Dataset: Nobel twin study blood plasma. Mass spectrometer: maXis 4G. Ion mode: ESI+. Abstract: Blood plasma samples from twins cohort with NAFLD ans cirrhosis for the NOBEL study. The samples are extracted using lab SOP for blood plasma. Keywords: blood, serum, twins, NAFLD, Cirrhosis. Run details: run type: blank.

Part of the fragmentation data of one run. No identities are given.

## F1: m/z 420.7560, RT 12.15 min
1) 81.0698: 365
2) 86.0978: 544
3) 124.9986: 879
4) 163.0125: 951
5) 164.0215: 371
6) 166.0630: 706
7) 170.9927: 544
8) 171.0320: 341
9) 172.9832: 664
10) 174.9895: 628
11) 184.0744: 508
12) 185.0787: 389
13) 189.0056: 796
14) 208.9849: 317
15) 211.0273: 497
16) 337.1671: 957
17) 339.1602: 915
18) 363.1824: 999

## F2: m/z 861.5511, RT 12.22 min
1) 149.0593: 242
2) 163.1114: 999
3) 184.0731: 172
4) 219.1736: 267
5) 415.1757: 755
6) 416.1761: 208
7) 471.2370: 661
8) 472.2405: 157
9) 527.3022: 907
10) 528.3030: 273
11) 581.2416: 219
12) 637.3008: 266
13) 638.3096: 140
14) 675.3589: 153
15) 676.3611: 106
16) 693.3600: 309
17) 731.4164: 240
18) 749.4255: 111

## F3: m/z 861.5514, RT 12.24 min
1) 163.1110: 763
2) 184.0740: 480
3) 205.1238: 167
4) 219.1733: 352
5) 415.1741: 999
6) 471.2374: 714
7) 472.2434: 270
8) 527.2995: 889
9) 528.3076: 317
10) 581.2406: 263
11) 603.5364: 180
12) 619.3098: 180
13) 637.3057: 625
14) 675.3602: 237
15) 693.3644: 505
16) 731.4203: 260
17) 732.4193: 165
18) 749.4262: 317

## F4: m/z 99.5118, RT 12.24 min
1) 78.9969: 110
2) 88.0037: 873
3) 88.9998: 194
4) 93.9525: 82
5) 97.0092: 999
6) 97.9999: 235

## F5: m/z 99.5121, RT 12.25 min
1) 78.9988: 130
2) 79.9955: 79
3) 80.9964: 73
4) 88.0018: 226
5) 97.0094: 999
6) 98.0040: 109

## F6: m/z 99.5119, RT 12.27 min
1) 78.9974: 381
2) 83.9960: 249
3) 84.9963: 117
4) 88.0060: 498
5) 89.0032: 132
6) 92.0038: 129
7) 97.0093: 999
8) 97.9983: 93

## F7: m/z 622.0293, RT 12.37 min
1) 110.1017: 49
2) 190.8675: 49
3) 190.9001: 77
4) 204.9733: 49
5) 215.1392: 57
6) 224.9605: 48
7) 227.0804: 54
8) 229.9211: 86
9) 248.9164: 60
10) 254.9242: 71
11) 269.9361: 121
12) 351.9661: 55
13) 477.9859: 65
14) 539.9550: 68
15) 540.0063: 120
16) 618.5110: 53
17) 619.1199: 84
18) 622.0294: 999

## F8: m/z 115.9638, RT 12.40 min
1) 75.9454: 66
2) 76.9327: 55
3) 92.9471: 146
4) 96.8965: 47
5) 102.9427: 34
6) 115.9636: 999

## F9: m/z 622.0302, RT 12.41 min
1) 81.0702: 49
2) 91.0557: 61
3) 145.0974: 55
4) 190.8995: 51
5) 224.9843: 51
6) 226.9249: 51
7) 228.9776: 61
8) 246.9165: 80
9) 248.9118: 91
10) 250.2639: 67
11) 274.9281: 113
12) 289.9414: 64
13) 321.2774: 48
14) 327.9567: 51
15) 331.9519: 55
16) 436.9648: 60
17) 540.0021: 260
18) 622.0320: 999

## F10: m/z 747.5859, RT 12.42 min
1) 86.0955: 45
2) 124.9987: 51
3) 184.0730: 999
4) 185.0748: 54
5) 744.5869: 102
6) 745.5916: 44
7) 747.5876: 82

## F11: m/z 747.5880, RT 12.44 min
1) 86.0960: 33
2) 124.9988: 44
3) 184.0734: 999
4) 185.0762: 106
5) 744.5903: 115
6) 745.5934: 66

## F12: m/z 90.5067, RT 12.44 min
1) 78.9981: 185
2) 83.9954: 89
3) 88.0036: 999

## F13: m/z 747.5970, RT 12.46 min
1) 124.9994: 71
2) 184.0733: 999
3) 185.0779: 64
4) 744.5854: 102
5) 745.5984: 42

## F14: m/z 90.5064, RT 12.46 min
1) 78.9989: 412
2) 83.3979: 77
3) 83.9969: 155
4) 84.4981: 68
5) 88.0038: 999
6) 88.8453: 35

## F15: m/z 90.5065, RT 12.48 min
1) 78.9975: 137
2) 88.0040: 999
3) 89.0025: 140

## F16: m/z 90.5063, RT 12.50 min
1) 78.9992: 972
2) 83.9973: 173
3) 87.9758: 146
4) 88.0044: 999
5) 89.0024: 218

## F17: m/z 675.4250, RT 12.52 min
1) 194.1862: 83
2) 223.0586: 92
3) 235.1148: 69
4) 240.2362: 77
5) 300.2605: 75
6) 301.0228: 85
7) 327.1717: 81
8) 471.3721: 71
9) 473.4550: 100
10) 510.9203: 75
11) 581.5241: 77
12) 655.4527: 77
13) 672.5706: 146
14) 673.4990: 133
15) 673.5399: 73
16) 673.5703: 101
17) 673.6453: 111
18) 675.4211: 999

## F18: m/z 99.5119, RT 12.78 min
1) 76.9338: 176
2) 88.0035: 999
3) 89.0011: 262
4) 97.0093: 865
5) 98.0083: 395

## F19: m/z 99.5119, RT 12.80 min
1) 78.9955: 187
2) 83.9965: 140
3) 88.0028: 129
4) 89.0020: 250
5) 97.0089: 999
6) 98.0032: 254

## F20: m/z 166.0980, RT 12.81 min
1) 82.9450: 140
2) 123.0507: 106
3) 123.0905: 246
4) 124.0711: 121
5) 124.0869: 331
6) 125.0736: 112
7) 126.0756: 112
8) 126.8981: 52
9) 148.0924: 115
10) 150.0987: 194
11) 164.1296: 134
12) 166.0991: 999

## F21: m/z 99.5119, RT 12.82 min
1) 78.9983: 105
2) 83.9962: 169
3) 84.9931: 139
4) 88.0032: 901
5) 89.0039: 188
6) 93.0035: 199
7) 97.0077: 999
8) 98.0016: 360

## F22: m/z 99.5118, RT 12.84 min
1) 88.0060: 181
2) 89.0011: 103
3) 92.0003: 103
4) 97.0072: 999
5) 98.0050: 284

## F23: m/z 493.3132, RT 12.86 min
1) 128.9801: 69
2) 134.0711: 71
3) 166.8320: 69
4) 171.0599: 75
5) 173.0432: 68
6) 175.1243: 71
7) 273.7911: 79
8) 279.1323: 79
9) 289.7857: 71
10) 344.9737: 71
11) 402.2428: 69
12) 409.7948: 75
13) 433.2656: 130
14) 441.4455: 122
15) 475.4625: 86
16) 478.3227: 71
17) 491.2563: 79
18) 493.3168: 999

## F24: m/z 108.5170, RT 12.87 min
1) 99.5104: 999
2) 103.9591: 164

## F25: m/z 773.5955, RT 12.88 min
1) 124.9996: 64
2) 184.0731: 999
3) 185.0772: 98
4) 769.5925: 118
5) 770.6008: 77
6) 773.5905: 65

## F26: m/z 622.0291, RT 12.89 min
1) 90.0910: 35
2) 164.9552: 30
3) 190.9045: 34
4) 230.0449: 38
5) 240.0191: 34
6) 252.9293: 44
7) 270.9193: 40
8) 284.8179: 41
9) 287.9153: 29
10) 289.9466: 31
11) 293.2557: 31
12) 413.9576: 37
13) 457.9918: 38
14) 538.2972: 32
15) 540.0098: 74
16) 558.0154: 39
17) 618.5856: 42
18) 622.0327: 999

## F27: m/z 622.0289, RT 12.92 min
1) 186.9602: 56
2) 190.9025: 66
3) 229.9172: 62
4) 241.9433: 42
5) 254.9243: 47
6) 285.9551: 31
7) 288.9434: 40
8) 351.9648: 31
9) 393.9923: 37
10) 395.9672: 80
11) 477.9827: 75
12) 537.2970: 31
13) 537.7751: 32
14) 540.0082: 202
15) 558.0205: 40
16) 618.5157: 31
17) 620.4939: 33
18) 622.0308: 999

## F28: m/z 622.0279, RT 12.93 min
1) 111.0760: 37
2) 149.0966: 39
3) 186.0124: 37
4) 223.0682: 37
5) 227.0843: 38
6) 228.9085: 37
7) 229.9229: 52
8) 247.9387: 43
9) 253.8283: 38
10) 287.9441: 38
11) 315.1770: 39
12) 331.9560: 50
13) 477.9867: 109
14) 540.0057: 116
15) 558.0140: 73
16) 577.2650: 39
17) 619.5122: 70
18) 622.0308: 999

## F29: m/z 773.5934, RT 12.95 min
1) 86.0956: 36
2) 124.9987: 65
3) 184.0730: 999
4) 185.0753: 103
5) 769.5943: 78
6) 770.5990: 60
7) 773.5898: 62

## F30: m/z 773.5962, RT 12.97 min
1) 124.9996: 74
2) 184.0732: 999
3) 185.0762: 67
4) 769.5933: 116
5) 770.6018: 76
6) 771.6184: 35
7) 773.5944: 78

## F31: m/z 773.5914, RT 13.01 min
1) 86.0958: 39
2) 124.9998: 72
3) 184.0732: 999
4) 185.0762: 105
5) 769.5896: 124
6) 770.5982: 86
7) 773.5922: 118

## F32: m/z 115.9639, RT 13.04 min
1) 76.9289: 42
2) 115.9630: 999

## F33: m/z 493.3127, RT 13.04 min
1) 97.1005: 100
2) 158.0309: 42
3) 184.0695: 53
4) 194.2020: 49
5) 228.8706: 46
6) 247.2386: 49
7) 253.0821: 45
8) 266.8000: 45
9) 291.0403: 51
10) 302.8358: 42
11) 348.0450: 49
12) 351.1456: 47
13) 437.1920: 45
14) 449.1999: 51
15) 487.8123: 51
16) 490.8131: 58
17) 491.4430: 43
18) 493.3149: 999

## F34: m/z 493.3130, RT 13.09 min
1) 95.0868: 48
2) 111.0180: 61
3) 125.1343: 58
4) 126.0659: 47
5) 137.0967: 56
6) 158.9666: 52
7) 172.9939: 54
8) 211.1096: 51
9) 259.1176: 48
10) 291.0788: 52
11) 302.8196: 50
12) 318.7927: 51
13) 329.0819: 48
14) 395.2141: 47
15) 471.7905: 65
16) 474.2116: 54
17) 491.3149: 70
18) 493.3114: 999

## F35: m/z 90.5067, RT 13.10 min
1) 79.0026: 553
2) 79.9972: 303
3) 80.6570: 125
4) 88.0040: 999

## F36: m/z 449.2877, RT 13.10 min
1) 80.9472: 65
2) 115.9621: 60
3) 127.0385: 83
4) 137.0563: 97
5) 172.9770: 80
6) 192.9811: 78
7) 242.8379: 151
8) 258.0176: 60
9) 297.1990: 60
10) 301.1551: 68
11) 317.2479: 111
12) 393.1498: 80
13) 411.4904: 80
14) 422.2625: 66
15) 430.2858: 106
16) 447.3520: 106
17) 447.3992: 97
18) 449.2886: 999

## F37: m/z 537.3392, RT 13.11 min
1) 87.0396: 61
2) 109.0951: 51
3) 178.1129: 68
4) 203.1741: 53
5) 210.1217: 60
6) 243.0674: 79
7) 263.1672: 53
8) 265.0534: 60
9) 274.7999: 61
10) 282.2120: 61
11) 282.2802: 263
12) 284.0223: 63
13) 318.7989: 56
14) 379.1723: 63
15) 453.7871: 67
16) 489.7965: 136
17) 495.1978: 51
18) 537.3366: 999

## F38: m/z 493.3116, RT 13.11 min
1) 80.9472: 66
2) 107.9650: 70
3) 122.9832: 61
4) 125.0004: 64
5) 133.1047: 110
6) 174.0671: 62
7) 176.0485: 121
8) 209.1398: 62
9) 244.1266: 68
10) 247.0731: 97
11) 268.8233: 95
12) 318.7964: 116
13) 348.1398: 68
14) 369.7783: 62
15) 378.9268: 62
16) 473.4898: 103
17) 489.8246: 73
18) 493.3115: 999

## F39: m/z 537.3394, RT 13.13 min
1) 80.9478: 47
2) 87.0431: 50
3) 111.0812: 68
4) 123.0382: 47
5) 186.0859: 59
6) 190.9012: 54
7) 244.7855: 54
8) 249.1106: 49
9) 260.7899: 63
10) 278.7997: 54
11) 282.2839: 246
12) 285.8094: 71
13) 418.2505: 52
14) 431.9767: 64
15) 471.0897: 64
16) 533.9969: 50
17) 535.4023: 74
18) 537.3425: 999

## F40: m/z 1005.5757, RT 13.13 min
1) 159.0791: 212
2) 163.1121: 163
3) 184.0709: 207
4) 185.0792: 76
5) 201.0917: 393
6) 202.0972: 131
7) 206.0591: 84
8) 215.1456: 127
9) 257.1537: 999
10) 258.1537: 192
11) 527.2946: 79
12) 671.3144: 87
13) 675.3452: 104
14) 727.3947: 112
15) 783.4393: 105
16) 784.4451: 148
17) 835.6118: 105
18) 836.6085: 112

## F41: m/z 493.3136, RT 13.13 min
1) 137.0588: 51
2) 171.0635: 40
3) 172.8632: 50
4) 223.0370: 56
5) 233.0389: 51
6) 291.0995: 37
7) 296.1556: 37
8) 307.8144: 57
9) 309.2835: 46
10) 326.0923: 41
11) 364.0544: 41
12) 433.1958: 62
13) 433.2241: 44
14) 454.2201: 40
15) 478.3500: 47
16) 489.8072: 76
17) 491.3091: 42
18) 493.3126: 999

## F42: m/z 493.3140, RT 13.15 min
1) 99.0036: 54
2) 99.0419: 66
3) 182.0592: 45
4) 190.8866: 60
5) 195.0718: 46
6) 201.1620: 45
7) 219.2110: 46
8) 254.2777: 47
9) 265.7875: 57
10) 302.8270: 45
11) 318.8011: 83
12) 340.9614: 47
13) 365.1906: 45
14) 426.8057: 75
15) 437.2315: 53
16) 491.3662: 88
17) 491.4686: 46
18) 493.3132: 999

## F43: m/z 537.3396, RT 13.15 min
1) 142.0631: 35
2) 196.8367: 37
3) 215.7914: 41
4) 216.9504: 41
5) 236.9284: 39
6) 272.7858: 49
7) 282.2784: 98
8) 282.3102: 44
9) 283.2841: 37
10) 299.3039: 38
11) 382.9948: 38
12) 408.7844: 68
13) 428.8081: 73
14) 444.9204: 37
15) 446.7816: 41
16) 471.7967: 45
17) 489.8054: 112
18) 537.3379: 999

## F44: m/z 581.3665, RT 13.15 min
1) 123.1161: 54
2) 124.0843: 61
3) 155.0687: 50
4) 168.0372: 50
5) 171.0648: 86
6) 188.0623: 50
7) 235.2426: 59
8) 248.8590: 88
9) 296.1532: 59
10) 336.0633: 56
11) 347.1647: 70
12) 351.2912: 59
13) 392.3999: 54
14) 510.2310: 52
15) 563.5255: 60
16) 579.3491: 65
17) 579.5182: 98
18) 581.3662: 999

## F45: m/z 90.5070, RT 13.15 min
1) 78.9963: 334
2) 79.9962: 116
3) 88.0044: 999

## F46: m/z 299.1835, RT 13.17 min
1) 90.9763: 74
2) 93.0695: 85
3) 117.0700: 108
4) 123.1170: 79
5) 158.0871: 71
6) 159.9056: 62
7) 191.1832: 77
8) 231.1379: 77
9) 233.8965: 122
10) 239.1714: 139
11) 251.9082: 102
12) 252.8979: 51
13) 255.2715: 77
14) 273.0409: 82
15) 279.9670: 102
16) 297.1946: 65
17) 297.2537: 176
18) 299.1848: 999

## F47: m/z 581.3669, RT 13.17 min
1) 95.0881: 53
2) 156.0752: 45
3) 163.1128: 45
4) 189.0898: 58
5) 190.9042: 105
6) 216.1387: 49
7) 263.2482: 47
8) 283.2841: 71
9) 293.1706: 53
10) 343.7726: 47
11) 399.2618: 70
12) 418.2317: 88
13) 467.9335: 45
14) 518.6275: 48
15) 527.4787: 43
16) 579.2796: 47
17) 579.3667: 42
18) 581.3618: 999

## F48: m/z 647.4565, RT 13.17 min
1) 123.0776: 96
2) 131.0847: 177
3) 179.1069: 115
4) 273.0743: 93
5) 281.3048: 115
6) 291.1112: 172
7) 292.1237: 182
8) 300.0583: 105
9) 329.1546: 88
10) 347.1709: 215
11) 348.1832: 100
12) 369.3554: 120
13) 372.2206: 122
14) 441.3043: 88
15) 502.0240: 127
16) 587.5464: 110
17) 645.5439: 117
18) 647.4594: 999

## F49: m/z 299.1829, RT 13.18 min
1) 82.9441: 56
2) 99.0426: 43
3) 128.9648: 32
4) 131.0734: 49
5) 140.8434: 43
6) 201.1177: 54
7) 228.1194: 58
8) 233.9027: 123
9) 249.9865: 34
10) 253.1104: 45
11) 253.1777: 140
12) 256.9177: 36
13) 297.1099: 54
14) 297.1638: 49
15) 297.3408: 22
16) 299.1817: 999

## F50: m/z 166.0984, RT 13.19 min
1) 122.0786: 53
2) 124.0852: 286
3) 125.0692: 100
4) 125.0870: 309
5) 126.0613: 80
6) 150.0871: 85
7) 166.1010: 999

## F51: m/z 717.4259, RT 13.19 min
1) 125.0014: 78
2) 151.1104: 154
3) 184.0735: 714
4) 185.0764: 170
5) 193.1568: 156
6) 243.1742: 80
7) 264.2727: 82
8) 282.2760: 202
9) 369.3542: 122
10) 370.3505: 82
11) 441.2223: 113
12) 497.2799: 999
13) 498.2858: 219
14) 575.4940: 98
15) 615.5639: 87
16) 632.8141: 95
17) 637.0425: 96
18) 717.4295: 699

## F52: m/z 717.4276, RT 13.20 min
1) 117.9616: 108
2) 152.1078: 76
3) 173.1271: 79
4) 179.1035: 70
5) 184.0742: 999
6) 185.0791: 69
7) 210.9918: 70
8) 251.0005: 87
9) 282.2794: 101
10) 369.3459: 106
11) 441.2259: 130
12) 442.2494: 103
13) 497.2805: 469
14) 498.2829: 233
15) 576.4975: 229
16) 714.4504: 99
17) 714.6936: 90
18) 717.4221: 519

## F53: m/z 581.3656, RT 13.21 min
1) 80.9434: 59
2) 86.0958: 59
3) 124.0875: 63
4) 141.0551: 57
5) 168.9845: 53
6) 215.0886: 59
7) 240.2324: 50
8) 259.9965: 63
9) 376.0865: 53
10) 409.1686: 66
11) 412.1420: 50
12) 432.7659: 50
13) 495.2785: 52
14) 562.2307: 57
15) 562.8961: 65
16) 579.3696: 66
17) 579.4800: 71
18) 581.3635: 999

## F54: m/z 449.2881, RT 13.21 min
1) 109.1023: 59
2) 127.0048: 61
3) 170.9984: 65
4) 177.1618: 72
5) 180.9769: 56
6) 197.0862: 56
7) 224.9584: 66
8) 236.9850: 61
9) 273.2220: 56
10) 331.1418: 72
11) 351.1442: 82
12) 361.7552: 59
13) 427.7973: 82
14) 438.8056: 59
15) 439.3060: 61
16) 447.2807: 131
17) 447.3550: 87
18) 449.2838: 999

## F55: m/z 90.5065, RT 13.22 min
1) 88.0036: 999
2) 88.5056: 128

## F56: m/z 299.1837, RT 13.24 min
1) 83.9313: 67
2) 90.9776: 135
3) 97.0943: 92
4) 184.8890: 67
5) 213.1452: 86
6) 216.0046: 110
7) 223.9753: 126
8) 224.0520: 52
9) 225.0373: 74
10) 241.1170: 98
11) 253.1762: 104
12) 256.2638: 83
13) 261.2610: 95
14) 266.9935: 86
15) 270.9972: 77
16) 279.1753: 104
17) 281.0558: 77
18) 299.1797: 999

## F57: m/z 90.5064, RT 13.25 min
1) 78.9976: 332
2) 82.0949: 139
3) 88.0027: 999
4) 89.0032: 491

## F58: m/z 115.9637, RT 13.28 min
1) 110.9580: 57
2) 115.9646: 999

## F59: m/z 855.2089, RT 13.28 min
1) 184.0735: 193
2) 223.0648: 105
3) 225.0436: 75
4) 266.9977: 75
5) 281.0476: 102
6) 285.0172: 70
7) 299.0652: 166
8) 300.0647: 93
9) 355.0721: 190
10) 356.0699: 133
11) 357.0737: 160
12) 358.0763: 105
13) 371.1057: 161
14) 372.1026: 187
15) 373.1046: 95
16) 445.1227: 76
17) 446.1229: 90
18) 855.2050: 999

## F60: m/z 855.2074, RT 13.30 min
1) 223.0647: 106
2) 266.9969: 114
3) 281.0493: 112
4) 285.0090: 139
5) 286.0100: 112
6) 297.0830: 162
7) 299.0630: 174
8) 355.0677: 272
9) 356.0720: 133
10) 357.0685: 156
11) 359.0294: 102
12) 371.1036: 254
13) 372.1022: 138
14) 373.1000: 165
15) 445.1184: 116
16) 446.1285: 98
17) 447.1227: 143
18) 855.2011: 999

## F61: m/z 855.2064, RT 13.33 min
1) 86.0958: 119
2) 146.9807: 223
3) 184.0738: 504
4) 185.0794: 119
5) 275.9721: 109
6) 281.0566: 125
7) 299.0597: 249
8) 355.0687: 226
9) 357.0649: 98
10) 371.1075: 240
11) 372.0990: 121
12) 429.1003: 102
13) 673.5227: 148
14) 809.0042: 169
15) 810.0031: 93
16) 851.6646: 105
17) 852.5270: 160
18) 855.2073: 999

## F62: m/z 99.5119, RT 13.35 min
1) 78.9976: 208
2) 88.0037: 574
3) 88.9987: 142
4) 97.0083: 999

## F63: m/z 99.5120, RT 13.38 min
1) 78.9979: 87
2) 79.9855: 97
3) 83.9959: 65
4) 88.0053: 250
5) 89.0019: 161
6) 92.9010: 61
7) 97.0087: 999
8) 98.0022: 105

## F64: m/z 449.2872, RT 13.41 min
1) 137.1318: 104
2) 178.9375: 114
3) 195.9293: 130
4) 195.9751: 94
5) 215.0948: 147
6) 284.7551: 120
7) 294.9798: 100
8) 306.0639: 97
9) 316.9835: 117
10) 320.0044: 104
11) 325.1194: 104
12) 338.1634: 117
13) 382.7479: 157
14) 384.1987: 107
15) 421.1811: 120
16) 447.2820: 124
17) 447.4102: 124
18) 449.2867: 999

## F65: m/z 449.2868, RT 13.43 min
1) 111.0334: 112
2) 153.9869: 155
3) 169.0262: 119
4) 169.0621: 115
5) 199.0876: 130
6) 209.9924: 119
7) 218.0470: 155
8) 225.0446: 123
9) 243.1394: 144
10) 243.9004: 148
11) 265.0485: 112
12) 310.1898: 126
13) 349.1689: 130
14) 374.2825: 126
15) 402.9999: 112
16) 422.0668: 119
17) 447.1041: 119
18) 449.2864: 999

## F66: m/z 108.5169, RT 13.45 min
1) 78.9989: 615
2) 88.0035: 231
3) 99.5145: 980
4) 108.5161: 999

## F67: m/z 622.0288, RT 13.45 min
1) 82.0276: 67
2) 123.0825: 59
3) 157.0536: 60
4) 187.9656: 60
5) 191.9547: 54
6) 192.9015: 82
7) 229.9194: 82
8) 252.9321: 59
9) 264.2796: 107
10) 286.8210: 67
11) 353.0348: 67
12) 393.9768: 56
13) 413.9919: 102
14) 495.2646: 97
15) 540.0123: 167
16) 618.8327: 64
17) 620.4297: 61
18) 622.0265: 999

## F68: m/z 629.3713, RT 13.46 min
1) 113.9646: 66
2) 116.0747: 77
3) 135.1142: 72
4) 140.9846: 64
5) 147.1165: 67
6) 190.9037: 143
7) 253.1043: 75
8) 264.2601: 63
9) 282.9129: 71
10) 353.1203: 60
11) 403.2325: 61
12) 407.1888: 61
13) 463.1635: 80
14) 625.3832: 81
15) 625.6362: 67
16) 626.3911: 230
17) 627.3970: 67
18) 629.3739: 999

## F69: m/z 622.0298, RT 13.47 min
1) 123.1154: 60
2) 141.0960: 58
3) 177.1298: 57
4) 229.9247: 150
5) 236.2395: 70
6) 247.9356: 65
7) 264.2646: 151
8) 265.2672: 62
9) 267.9381: 65
10) 269.9350: 89
11) 290.9274: 55
12) 333.9534: 63
13) 351.9505: 57
14) 375.2012: 59
15) 375.2590: 62
16) 411.9853: 75
17) 475.9962: 58
18) 622.0319: 999

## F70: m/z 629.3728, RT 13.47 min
1) 154.0281: 89
2) 203.0731: 120
3) 219.0593: 91
4) 225.0395: 108
5) 228.0228: 89
6) 282.2811: 91
7) 285.8164: 89
8) 303.9386: 89
9) 356.0631: 91
10) 357.1234: 113
11) 367.8682: 101
12) 372.1038: 113
13) 590.9509: 91
14) 625.3889: 117
15) 626.4039: 271
16) 626.8797: 96
17) 627.4166: 247
18) 629.3759: 999

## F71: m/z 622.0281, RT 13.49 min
1) 89.0565: 48
2) 159.9830: 36
3) 202.0096: 44
4) 207.1084: 47
5) 227.9193: 86
6) 236.2415: 44
7) 237.2390: 37
8) 250.9081: 60
9) 254.2458: 53
10) 264.2729: 58
11) 269.9374: 49
12) 270.9260: 36
13) 393.9685: 51
14) 455.9870: 66
15) 475.9875: 44
16) 604.6047: 42
17) 620.4370: 58
18) 622.0281: 999

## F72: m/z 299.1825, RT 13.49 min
1) 127.0756: 53
2) 133.0873: 115
3) 135.0751: 56
4) 149.0688: 109
5) 149.1293: 66
6) 159.1007: 56
7) 163.8996: 112
8) 175.0594: 122
9) 189.0000: 75
10) 211.0342: 109
11) 218.0829: 81
12) 252.9073: 78
13) 253.1628: 97
14) 253.1846: 137
15) 254.2885: 59
16) 280.2760: 103
17) 284.3075: 75
18) 299.1830: 999

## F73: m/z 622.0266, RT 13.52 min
1) 101.0637: 68
2) 102.0919: 53
3) 131.9622: 55
4) 176.0867: 55
5) 179.1825: 52
6) 227.9306: 86
7) 236.2427: 57
8) 246.9160: 81
9) 287.1543: 64
10) 346.2824: 61
11) 390.8091: 53
12) 399.7907: 56
13) 455.9883: 53
14) 477.9838: 105
15) 540.0065: 95
16) 558.0047: 75
17) 604.6058: 65
18) 622.0282: 999

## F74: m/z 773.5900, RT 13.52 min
1) 124.9986: 73
2) 184.0734: 999
3) 185.0753: 116
4) 769.5983: 63
5) 770.6067: 61
6) 771.6023: 36
7) 773.5886: 105
